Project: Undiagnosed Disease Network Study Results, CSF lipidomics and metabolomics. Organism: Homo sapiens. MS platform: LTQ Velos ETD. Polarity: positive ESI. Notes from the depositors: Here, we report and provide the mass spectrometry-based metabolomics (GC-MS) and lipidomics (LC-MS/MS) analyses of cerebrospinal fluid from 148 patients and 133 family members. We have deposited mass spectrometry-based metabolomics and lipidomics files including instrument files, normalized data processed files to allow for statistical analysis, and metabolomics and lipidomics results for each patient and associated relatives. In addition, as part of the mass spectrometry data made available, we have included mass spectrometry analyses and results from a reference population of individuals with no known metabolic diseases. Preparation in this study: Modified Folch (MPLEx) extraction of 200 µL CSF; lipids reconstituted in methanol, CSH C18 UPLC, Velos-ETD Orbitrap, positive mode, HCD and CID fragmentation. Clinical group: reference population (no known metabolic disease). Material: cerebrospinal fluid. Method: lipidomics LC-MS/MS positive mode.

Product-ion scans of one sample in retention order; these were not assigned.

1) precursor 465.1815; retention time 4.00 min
Tall (over 30%): 433.1629 / 387.1889 / 409.1232 | Short (up to 10%): 331.1785 / 408.2013 / 377.2037 / 433.8746

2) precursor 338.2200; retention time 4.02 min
Tall (over 30%): 262.2271 / 260.2069 | Medium (10 to 30%): 261.2411 | Short (up to 10%): 321.2408 / 320.1998

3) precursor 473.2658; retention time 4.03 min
Tall (over 30%): 467.4971 | Medium (10 to 30%): 425.4402 | Short (up to 10%): 455.2402 / 360.1624 / 413.2719 / 409.2480 / 456.3556 / 427.3091 / 428.4337 / 361.3216

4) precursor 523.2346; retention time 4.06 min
Tall (over 30%): 465.1396 | Medium (10 to 30%): 506.1971 / 505.2223 / 463.2659 | Short (up to 10%): 479.2504 / 445.3339 / 205.0962 / 435.2459 / 449.1322 / 405.1986 / 466.1641 / 335.1892 / 307.1010 / 475.5797 / 239.3000 / 424.8713

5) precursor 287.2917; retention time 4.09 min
Tall (over 30%): 147.1170 | Medium (10 to 30%): 128.0859 | Short (up to 10%): 104.0951 / 269.3075

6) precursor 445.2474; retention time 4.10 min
Tall (over 30%): 428.3793 / 427.2583 | Medium (10 to 30%): 385.2042 / 429.2128 | Short (up to 10%): 387.0117 / 401.2466 / 439.1141 / 283.1007 / 436.8607 / 313.2871 / 409.2759 / 329.2429 / 371.1675 / 237.1103 / 402.4643 / 383.0853 / 255.1453 / 253.2206

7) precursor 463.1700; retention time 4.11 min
Tall (over 30%): 407.1035 / 463.1665 | Medium (10 to 30%): 351.0406 / 275.0089

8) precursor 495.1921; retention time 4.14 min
Tall (over 30%): 439.1390 | Medium (10 to 30%): 369.2277

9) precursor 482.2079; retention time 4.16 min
Tall (over 30%): 465.1653 | Medium (10 to 30%): 464.2914 / 439.9922 | Short (up to 10%): 473.0446 / 463.4299 / 425.2268 / 426.1665 / 424.0960 / 423.0944 / 380.9478 / 422.2293

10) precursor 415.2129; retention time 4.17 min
Tall (over 30%): 119.0614 | Medium (10 to 30%): 295.0781 / 397.2493 | Short (up to 10%): 127.1050 / 277.0683 / 133.0248 / 355.1881 / 398.2166 / 257.1498 / 91.0028 / 247.0953 / 279.0334 / 396.3648 / 327.2221 / 145.0368

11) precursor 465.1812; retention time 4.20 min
Tall (over 30%): 433.1474 / 387.1857 / 409.1301 | Short (up to 10%): 331.1422 / 408.3498 / 433.8600 / 377.0880

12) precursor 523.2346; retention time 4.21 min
Tall (over 30%): 465.1472 | Medium (10 to 30%): 505.2116 / 463.1460 | Short (up to 10%): 506.3247 / 319.0991 / 267.2907 / 419.3068 / 514.8397 / 277.2602 / 449.5027 / 385.1702 / 433.2666 / 485.2520 / 249.1154 / 461.2956

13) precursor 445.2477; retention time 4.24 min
Tall (over 30%): 445.2500 / 427.3821 | Medium (10 to 30%): 429.0961 / 428.3235 / 413.2577 / 385.2047 | Short (up to 10%): 401.2391 / 327.2492 / 410.1719 / 311.2172 / 409.1938 / 357.2422 / 253.1661 / 237.2607 / 313.1819 / 382.8856 / 307.2243 / 389.1222

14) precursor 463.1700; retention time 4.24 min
Tall (over 30%): 407.1035 | Medium (10 to 30%): 463.1663 / 351.0406 / 275.0089

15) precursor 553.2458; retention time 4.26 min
Tall (over 30%): 495.2333 | Short (up to 10%): 535.3649 / 493.2495 / 465.2471 / 544.8993 / 466.2345 / 505.8403 / 474.8711 / 423.2835

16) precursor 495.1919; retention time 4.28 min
Tall (over 30%): 439.1389 | Medium (10 to 30%): 369.2038 | Short (up to 10%): 439.8430

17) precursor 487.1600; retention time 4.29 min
Tall (over 30%): 482.0063 / 439.9422

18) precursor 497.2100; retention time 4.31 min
Tall (over 30%): 419.1895 / 465.1584 / 401.1901 | Medium (10 to 30%): 479.1971 / 447.1499 / 441.1390 / 197.0352 | Short (up to 10%): 440.1724 / 497.2030 / 301.2526 / 439.1795

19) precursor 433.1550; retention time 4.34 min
Tall (over 30%): 377.0930 | Medium (10 to 30%): 321.0263 | Short (up to 10%): 396.2961 / 414.2984 / 347.0930 / 415.2928 / 397.3021 / 388.1627 / 146.9813

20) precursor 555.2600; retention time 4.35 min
Tall (over 30%): 497.2474 | Medium (10 to 30%): 496.2886 / 495.1912 | Short (up to 10%): 537.4144 / 513.4446 / 465.3188 / 467.3526 / 536.4911 / 425.4259 / 546.0447 / 441.2663 / 519.2802 / 499.0149 / 351.0938 / 507.0701 / 367.2338

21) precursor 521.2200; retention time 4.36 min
Tall (over 30%): 503.3062 / 461.2001 / 444.2965 / 504.3818 / 485.2149 / 463.3787 | Medium (10 to 30%): 477.3452 / 515.5584 / 512.5701 / 465.2375 / 443.2918 / 490.5391 / 447.2603 / 488.2701 / 459.3665 | Short (up to 10%): 460.5520 / 433.2326 / 451.2038

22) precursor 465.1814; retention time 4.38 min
Tall (over 30%): 433.1803 / 387.2388 | Medium (10 to 30%): 409.1605 | Short (up to 10%): 408.2069 / 331.1297 / 465.1874 / 377.1303 / 433.8387

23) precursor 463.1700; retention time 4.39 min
Tall (over 30%): 407.1035 | Medium (10 to 30%): 463.1665 / 351.0406 / 275.0090

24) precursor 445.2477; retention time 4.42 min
Tall (over 30%): 427.2528 / 428.4242 / 429.1578 | Medium (10 to 30%): 385.2882 / 355.3404 / 439.0652 | Short (up to 10%): 318.3173 / 253.0355 / 223.1428 / 235.2347 / 146.1596 / 215.1594 / 410.4381 / 419.1754 / 357.2209 / 202.1701 / 255.2897 / 409.1046

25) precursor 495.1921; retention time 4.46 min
Tall (over 30%): 439.1295 / 495.1983 | Medium (10 to 30%): 369.2240 | Short (up to 10%): 439.8464

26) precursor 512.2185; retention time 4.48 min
Tall (over 30%): 495.3015 | Medium (10 to 30%): 467.2376 | Short (up to 10%): 494.0958 / 466.2455 / 341.2743 / 470.0993 / 503.5894 / 436.6620 / 468.2569

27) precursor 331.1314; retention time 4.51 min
Tall (over 30%): 275.0367 / 175.0231 / 231.0669 | Medium (10 to 30%): 83.0860 | Short (up to 10%): 227.0544 / 313.2162 / 181.1050 / 101.0474 / 303.3028 / 301.1405

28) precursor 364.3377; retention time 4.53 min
Tall (over 30%): 206.1120 / 304.3165 / 164.1237 / 224.1452 / 205.1060 | Medium (10 to 30%): 207.1182 / 303.3102 / 163.1175 | Short (up to 10%): 192.1186 / 192.0965 / 134.0908 / 191.1125 / 133.0845 / 164.1017 / 345.3222 / 346.3304 / 332.3111 / 225.1499

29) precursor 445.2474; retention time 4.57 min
Tall (over 30%): 341.1372 / 428.3264 / 426.1672 / 429.1050 / 123.0368 / 311.2375 / 295.3124 / 410.1950 | Medium (10 to 30%): 383.3656 / 382.2453 / 140.1695 / 165.1623 / 351.3378 / 429.7087 / 293.3114 / 372.2794 / 387.1045 / 326.1208

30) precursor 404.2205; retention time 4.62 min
Tall (over 30%): 387.2235 / 386.4163 | Medium (10 to 30%): 369.0584 / 349.0993 | Short (up to 10%): 311.7318 / 330.2224 / 346.2117 / 341.3628 / 169.1956 / 372.3895 / 359.2473 / 355.3691 / 344.2423 / 358.3659 / 137.1030 / 274.1815 / 309.2816 / 299.2346

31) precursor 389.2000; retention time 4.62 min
Tall (over 30%): 333.1373 | Medium (10 to 30%): 332.1353 / 389.2004 | Short (up to 10%): 175.0161 / 277.0740 / 176.0193 / 177.0203 / 276.0715 / 233.0838 / 232.0813 / 231.0798 / 331.1330

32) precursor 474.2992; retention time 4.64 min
Tall (over 30%): 457.2731 / 387.1551 / 456.4021 / 439.2767 | Medium (10 to 30%): 414.2360 / 468.0184 / 455.3887 | Short (up to 10%): 417.2909 / 416.2071 / 397.2764 / 429.2709 / 169.1818 / 415.0889 / 426.5127 / 418.3222 / 438.4404 / 430.3982 / 255.2053

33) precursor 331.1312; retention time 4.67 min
Tall (over 30%): 275.0683 / 175.0138 / 231.0890 | Medium (10 to 30%): 313.1724 / 83.0619 | Short (up to 10%): 227.0409 / 180.9938 / 271.2248 / 101.1169 / 299.1395 / 285.2216 / 301.1737

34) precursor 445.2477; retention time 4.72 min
Tall (over 30%): 427.2471 / 428.2427 / 429.1138 / 385.2678 / 436.8035 / 389.2265 / 383.3840 | Medium (10 to 30%): 313.2339 / 387.2112 / 409.3589 / 401.2142 / 382.4596 / 403.0526 / 209.0991 / 333.1073 / 253.1683 / 399.3551 / 328.9517

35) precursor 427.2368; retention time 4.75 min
Tall (over 30%): 409.1836 / 315.2090 / 410.2858 / 367.1613 | Medium (10 to 30%): 297.2018 / 391.0959 / 185.1845 / 369.2015 / 418.7467 / 353.2433 / 339.2029 / 381.2631 / 295.1890 / 269.1981 / 223.2353 / 267.1756 / 123.0254 / 255.2323

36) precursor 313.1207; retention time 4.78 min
Tall (over 30%): 257.0980 / 83.1110 | Medium (10 to 30%): 175.0219 / 295.1735 | Short (up to 10%): 227.1009 / 138.1543 / 257.7258 / 267.2881 / 231.1375 / 283.1268 / 225.2297 / 253.1853 / 239.1556 / 281.2252 / 271.2374 / 277.2784 / 243.1770

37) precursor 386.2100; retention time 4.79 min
Tall (over 30%): 369.1901 | Medium (10 to 30%): 368.2534 | Short (up to 10%): 351.1609 / 326.1291 / 354.2609 / 341.0970 / 309.2605 / 327.1795 / 345.2043 / 331.1274 / 323.1814 / 111.8503 / 282.2119 / 225.0581 / 254.2573 / 192.1936

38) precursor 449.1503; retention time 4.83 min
Tall (over 30%): 393.0881 / 337.0252 / 449.1505 / 260.9935 | Short (up to 10%): 147.1175 / 354.1920

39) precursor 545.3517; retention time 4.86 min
Tall (over 30%): 528.3162 / 527.3619 / 485.1897 / 487.3362 / 489.0017 | Medium (10 to 30%): 503.1692 / 509.3504 / 474.9797 / 499.4075 / 415.2412 / 469.2591 / 500.4131 / 510.4024 / 471.2957 / 423.3741 / 513.5233 | Short (up to 10%): 481.5410 / 457.2972

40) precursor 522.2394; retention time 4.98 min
Tall (over 30%): 449.1817 / 505.2467 | Medium (10 to 30%): 504.5708 / 466.1492 | Short (up to 10%): 448.5174 / 516.2887 / 462.2888 / 467.1154 / 503.7937 / 490.3630 / 464.1334 / 463.2458 / 513.5168

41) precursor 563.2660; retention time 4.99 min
Tall (over 30%): 507.1957 / 563.2609 | Medium (10 to 30%): 545.3323 | Short (up to 10%): 546.2438 / 503.3422 / 527.2974 / 554.4911 / 544.4966 / 507.8919 / 505.3309 / 502.5671 / 521.2491 / 475.2473 / 517.3652 / 501.3750 / 519.4304 / 487.3369 / 343.2481

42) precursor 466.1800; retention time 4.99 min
Tall (over 30%): 184.0740 / 104.1072 | Medium (10 to 30%): 448.2841 / 393.0882 | Short (up to 10%): 283.2280 / 258.1111

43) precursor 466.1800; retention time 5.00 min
Tall (over 30%): 448.5160 / 449.2131 | Medium (10 to 30%): 184.0899 / 104.1118 | Short (up to 10%): 449.8172

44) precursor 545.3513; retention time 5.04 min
Tall (over 30%): 489.2762 / 527.4262 | Medium (10 to 30%): 528.4114 / 485.2428 / 488.2512 / 457.4621 / 357.1894 / 519.6194 / 251.7173 / 469.3227 / 419.2384 | Short (up to 10%): 508.7766 / 429.3166 / 486.3273 / 487.2749 / 253.2579 / 277.2238 / 484.4257

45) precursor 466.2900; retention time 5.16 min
Tall (over 30%): 184.0741 / 104.1073 / 466.2944 | Medium (10 to 30%): 448.2841 | Short (up to 10%): 283.2288 / 258.1111 / 393.0886

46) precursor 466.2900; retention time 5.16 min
Tall (over 30%): 448.3376 | Medium (10 to 30%): 184.0989 / 449.1967 / 104.1355

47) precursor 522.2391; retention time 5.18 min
Tall (over 30%): 513.8991 | Medium (10 to 30%): 504.5703 | Short (up to 10%): 343.7349 / 462.2153 / 449.0916 / 303.1889 / 505.3805 / 299.7572 / 487.3430

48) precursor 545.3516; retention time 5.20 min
Tall (over 30%): 536.5184 | Medium (10 to 30%): 528.2568 / 527.3903 / 485.1122 | Short (up to 10%): 366.2836 / 322.2487 / 489.3724 / 206.7550 / 371.3739 / 478.1400 / 499.2988 / 415.2356 / 344.3823 / 404.2916 / 300.3741 / 322.8965 / 355.2661 / 501.3073

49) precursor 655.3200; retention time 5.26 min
Tall (over 30%): 599.2559 / 655.3186 / 543.1929 | Medium (10 to 30%): 369.1841 | Short (up to 10%): 313.1212 / 487.1294 / 283.1104

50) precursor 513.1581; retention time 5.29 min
Tall (over 30%): 213.0088 / 457.0963 | Medium (10 to 30%): 401.0333 | Short (up to 10%): 513.1590 / 245.0949 / 189.0319 / 177.0320

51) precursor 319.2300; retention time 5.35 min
Tall (over 30%): 263.0489 / 301.2381 | Medium (10 to 30%): 261.2114 / 233.1530 | Short (up to 10%): 273.2050 / 291.2288 / 283.1947 / 259.2638 / 135.1587 / 277.2824

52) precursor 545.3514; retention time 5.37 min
Tall (over 30%): 415.1004 / 536.1733 / 528.4962 / 485.2689 / 527.3471 / 445.3587 / 478.9939 / 497.3964 / 309.2554 / 477.3486 / 487.4399 / 489.2488 / 199.1580 / 419.2946 / 499.3958 / 245.1684 / 458.9201 / 513.4748

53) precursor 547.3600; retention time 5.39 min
Tall (over 30%): 529.3766 / 530.4338 / 487.2737 | Medium (10 to 30%): 540.9100 / 538.4351 / 489.2954 / 541.6576 / 503.4426 / 515.1982 | Short (up to 10%): 459.3516 / 488.3033 / 499.1371 / 517.3328 / 512.4378 / 431.4592 / 417.3123 / 357.1351 / 473.2733

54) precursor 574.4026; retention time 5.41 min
Tall (over 30%): 565.2970 / 557.3939 / 556.4290 / 566.0961 | Medium (10 to 30%): 497.3706 / 539.4001 / 515.2798 / 514.4091 / 521.2076 / 542.3373 / 530.3218 / 516.3656 | Short (up to 10%): 555.5793 / 277.9706 / 513.4711 / 506.9743 / 538.2463 / 498.1692

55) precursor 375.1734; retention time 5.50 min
Tall (over 30%): 319.1107 / 263.0479 / 375.1740

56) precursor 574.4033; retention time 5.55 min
Tall (over 30%): 557.3785 / 556.4456 / 497.3702 | Medium (10 to 30%): 481.1236 / 539.3336 / 548.4196 / 555.4906 | Short (up to 10%): 487.4348 / 515.1251 / 516.0921 / 416.3188 / 530.3975 / 297.2383 / 542.4489 / 311.2866 / 511.4066 / 444.3291 / 521.4386

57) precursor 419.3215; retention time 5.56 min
Tall (over 30%): 192.0964 / 191.0904 / 209.1230 / 163.1174 | Medium (10 to 30%): 162.1113 | Short (up to 10%): 373.3169 / 190.0843 / 372.3107 / 133.0846 / 134.0909 / 150.0860 / 191.1114 / 208.1169 / 149.0797

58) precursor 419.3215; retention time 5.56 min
Tall (over 30%): 209.1721 | Medium (10 to 30%): 401.3683 / 400.4064 / 191.1729 / 192.1422 / 208.2063 | Short (up to 10%): 373.3542 / 372.3604 / 163.1847 / 162.1977 / 190.1287

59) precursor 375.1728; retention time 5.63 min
Tall (over 30%): 319.1107 / 375.1740 / 263.0480

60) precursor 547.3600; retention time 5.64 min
Tall (over 30%): 538.2568 / 529.3217 / 530.3735 / 487.2873 | Medium (10 to 30%): 538.9952 / 488.3526 / 475.2483 | Short (up to 10%): 489.3236 / 503.3959 / 501.4786 / 511.3232 / 512.4267 / 458.5241 / 415.3056 / 540.0048 / 441.3060 / 493.8315 / 329.0818
